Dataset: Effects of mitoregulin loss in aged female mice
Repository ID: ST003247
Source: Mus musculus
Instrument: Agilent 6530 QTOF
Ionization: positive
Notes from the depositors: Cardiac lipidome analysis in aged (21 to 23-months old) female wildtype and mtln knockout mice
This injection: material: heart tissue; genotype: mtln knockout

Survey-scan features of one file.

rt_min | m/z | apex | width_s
13.73 | 548.500 | 2.1e3 | 15
13.73 | 478.389 | 1.9e3 | 14
13.73 | 1070.901 | 1.9e3 | 9
13.74 | 891.735 | 2.5e4 | 6
13.74 | 303.126 | 3.3e3 | 4
13.74 | 317.140 | 3.0e3 | 8
13.75 | 239.147 | 1.4e4 | 9
13.75 | 770.731 | 4.6e3 | 6
13.75 | 834.596 | 3.2e3 | 11
13.75 | 261.129 | 2.8e3 | 7
13.75 | 806.562 | 2.4e3 | 9
13.78 | 509.447 | 2.7e3 | 7
13.80 | 1006.883 | 2.9e4 | 7
13.80 | 195.124 | 1.8e4 | 11
13.80 | 946.745 | 1.7e4 | 5
13.80 | 1024.895 | 3.2e3 | 7
13.80 | 224.130 | 2.8e3 | 11
13.80 | 834.606 | 2.7e3 | 8
13.80 | 806.574 | 2.3e3 | 8
13.81 | 971.752 | 1.4e4 | 5
13.81 | 1046.912 | 9.2e3 | 8
13.81 | 965.834 | 4.9e3 | 8
13.81 | 882.789 | 3.8e3 | 6
13.81 | 941.823 | 2.8e3 | 4
13.81 | 242.285 | 2.2e3 | 8
13.82 | 1060.927 | 5.4e3 | 5
13.82 | 991.856 | 2.5e3 | 7
13.82 | 356.355 | 2.1e3 | 9
13.82 | 187.061 | 2.1e3 | 9
13.84 | 1026.855 | 1.1e4 | 8
13.84 | 857.830 | 3.8e3 | 5
13.84 | 194.119 | 2.8e3 | 9
13.84 | 751.563 | 2.2e3 | 8
13.85 | 866.820 | 2.1e4 | 6
13.85 | 195.121 | 1.7e4 | 15
13.85 | 239.150 | 1.4e4 | 39
13.85 | 885.861 | 7.3e3 | 6
13.85 | 256.175 | 4.7e3 | 9
13.85 | 858.830 | 3.6e3 | 4
13.85 | 194.116 | 3.0e3 | 17
13.85 | 1635.510 | 2.7e3 | 4
13.86 | 962.825 | 2.4e4 | 8
13.86 | 827.720 | 1.5e4 | 5
13.86 | 1658.452 | 7.5e3 | 5
13.86 | 843.689 | 4.1e3 | 5
13.86 | 1665.492 | 3.7e3 | 4
13.86 | 1628.482 | 3.6e3 | 4
13.86 | 1633.439 | 3.1e3 | 4
13.86 | 358.369 | 2.4e3 | 9
13.86 | 1692.508 | 2.1e3 | 4
13.87 | 186.057 | 1.5e4 | 17
13.87 | 869.698 | 1.2e4 | 8
13.87 | 935.869 | 1.0e4 | 6
13.87 | 1002.846 | 8.5e3 | 10
13.87 | 330.337 | 2.5e3 | 10
13.87 | 990.849 | 2.0e3 | 8
13.90 | 1684.475 | 2.1e4 | 6
13.90 | 921.856 | 2.0e4 | 6
13.90 | 869.709 | 1.3e4 | 7
13.90 | 1653.499 | 9.3e3 | 5
13.90 | 1659.460 | 8.4e3 | 5
13.90 | 1660.497 | 6.0e3 | 6
13.90 | 864.789 | 2.6e3 | 6
13.90 | 837.763 | 2.0e3 | 6
13.91 | 1679.517 | 2.3e4 | 5
13.91 | 895.723 | 2.1e4 | 13
13.91 | 851.144 | 2.0e4 | 4
13.91 | 896.737 | 1.4e4 | 9
13.91 | 369.355 | 2.4e3 | 7
13.91 | 1694.513 | 2.3e3 | 4
13.91 | 1425.401 | 2.1e3 | 4
13.92 | 575.508 | 2.4e3 | 6
13.93 | 1042.818 | 2.7e3 | 14
13.94 | 916.824 | 7.7e3 | 9
13.94 | 857.771 | 5.3e3 | 14
13.97 | 601.523 | 3.1e3 | 10
13.99 | 903.490 | 2.4e4 | 9
13.99 | 883.783 | 9.7e3 | 9
13.99 | 905.295 | 4.1e3 | 6
14.06 | 921.738 | 3.0e4 | 11
14.06 | 1068.833 | 4.2e3 | 11
14.06 | 936.829 | 2.2e3 | 5
14.07 | 922.754 | 2.0e4 | 11
14.07 | 909.813 | 1.3e4 | 9
14.07 | 935.843 | 3.6e3 | 4
14.08 | 256.177 | 4.1e3 | 32
14.08 | 187.060 | 2.1e3 | 11
14.10 | 982.885 | 2.7e4 | 12
14.10 | 224.128 | 3.1e3 | 18
14.10 | 330.337 | 2.6e3 | 19
14.10 | 194.118 | 2.6e3 | 13
14.11 | 883.792 | 6.9e3 | 4
14.11 | 856.782 | 5.7e3 | 7
14.11 | 358.369 | 2.1e3 | 23
14.11 | 196.128 | 1.9e3 | 14
14.12 | 356.353 | 2.4e3 | 16
14.13 | 288.291 | 1.8e4 | 26
14.13 | 810.761 | 1.6e4 | 7
14.13 | 316.323 | 7.8e3 | 39
14.13 | 968.869 | 6.5e3 | 16
